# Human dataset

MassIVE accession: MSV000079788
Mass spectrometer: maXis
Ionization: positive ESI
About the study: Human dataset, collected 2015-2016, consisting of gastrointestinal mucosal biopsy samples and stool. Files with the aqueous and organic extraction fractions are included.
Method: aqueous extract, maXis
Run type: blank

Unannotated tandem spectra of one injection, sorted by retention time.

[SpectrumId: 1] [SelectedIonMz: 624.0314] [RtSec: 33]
(393.971;4),
(413.978;3),
(415.972;2),
(455.987;2),
(475.994;3),
(477.990;7),
(540.006;13),
(558.016;5),
(622.029;100),
(624.031;3)
$$$$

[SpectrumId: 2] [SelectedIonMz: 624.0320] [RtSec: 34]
(331.954;3),
(393.971;3),
(413.976;3),
(415.973;2),
(455.985;2),
(475.992;4),
(477.987;5),
(540.005;14),
(541.009;2),
(558.018;5),
(622.029;100),
(624.033;3)
$$$$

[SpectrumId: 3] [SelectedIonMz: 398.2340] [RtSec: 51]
(115.959;100),
(131.969;10),
(133.971;14),
(152.064;10),
(176.875;10),
(204.972;10),
(228.924;10),
(230.920;9),
(245.934;17),
(247.933;13),
(269.783;10),
(285.071;11),
(287.947;13),
(295.977;10),
(298.936;16),
(307.976;11),
(316.991;12),
(338.004;11),
(359.853;10),
(375.943;11),
(393.984;26),
(395.969;16)
$$$$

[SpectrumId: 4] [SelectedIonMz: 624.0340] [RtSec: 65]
(331.954;2),
(393.970;3),
(413.976;2),
(415.971;2),
(455.986;4),
(475.992;4),
(477.989;6),
(540.004;14),
(541.005;2),
(558.013;4),
(622.028;100),
(624.033;3)
$$$$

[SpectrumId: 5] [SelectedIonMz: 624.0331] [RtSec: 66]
(393.969;4),
(413.976;3),
(415.971;2),
(455.985;2),
(475.993;4),
(477.988;6),
(540.005;13),
(558.015;5),
(622.029;100),
(624.032;3)
$$$$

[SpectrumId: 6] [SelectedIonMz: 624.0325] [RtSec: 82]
(331.955;2),
(393.971;4),
(413.975;3),
(415.974;2),
(455.987;3),
(475.992;3),
(477.988;6),
(540.005;14),
(558.015;4),
(622.029;100),
(624.033;2)
$$$$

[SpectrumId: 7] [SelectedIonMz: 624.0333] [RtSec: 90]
(393.971;4),
(413.975;2),
(415.971;2),
(455.986;4),
(475.992;3),
(477.988;6),
(540.006;13),
(558.016;5),
(622.029;100),
(624.032;2)
$$$$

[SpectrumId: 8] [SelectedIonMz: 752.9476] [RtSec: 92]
(110.071;62),
(120.080;42),
(129.104;100),
(130.061;22),
(136.073;39),
(141.066;28),
(141.100;22),
(155.121;29),
(159.092;32),
(167.087;23),
(171.116;23),
(172.063;25),
(187.080;27),
(200.105;23),
(201.122;24),
(217.088;25),
(240.112;23),
(240.132;24),
(258.110;25),
(315.198;22),
(321.115;22),
(410.266;22)
$$$$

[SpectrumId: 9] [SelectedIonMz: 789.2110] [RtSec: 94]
(101.070;36),
(110.072;68),
(120.082;55),
(129.102;98),
(130.064;43),
(132.078;27),
(136.076;100),
(157.095;26),
(159.092;29),
(169.135;31),
(173.127;38),
(183.113;31),
(186.128;26),
(187.109;31),
(201.122;39),
(212.102;32),
(213.089;46),
(216.135;34),
(240.141;30),
(298.137;29),
(300.128;28),
(742.386;31)
$$$$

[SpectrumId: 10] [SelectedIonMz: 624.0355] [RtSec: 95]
(393.971;4),
(455.987;3),
(475.994;3),
(477.989;6),
(540.006;11),
(541.008;2),
(558.016;5),
(622.030;100),
(624.036;3)
$$$$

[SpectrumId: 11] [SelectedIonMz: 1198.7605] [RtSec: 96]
(102.057;23),
(120.079;53),
(129.102;100),
(130.067;28),
(130.106;27),
(136.077;39),
(138.054;25),
(157.099;19),
(159.093;76),
(160.093;22),
(202.085;19),
(234.115;25),
(257.194;21),
(303.160;21),
(316.128;20),
(385.209;16),
(471.709;20),
(544.736;22),
(565.748;20),
(632.351;20),
(815.369;19),
(959.435;29)
$$$$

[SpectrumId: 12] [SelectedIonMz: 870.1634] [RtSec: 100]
(101.068;14),
(110.070;21),
(120.079;70),
(129.100;100),
(130.061;37),
(132.078;16),
(136.072;48),
(159.090;38),
(167.077;14),
(170.056;13),
(173.126;15),
(183.148;13),
(185.165;20),
(201.118;24),
(215.134;23),
(231.104;16),
(233.091;17),
(240.131;15),
(261.091;15),
(272.117;22),
(288.130;15),
(798.337;13)
$$$$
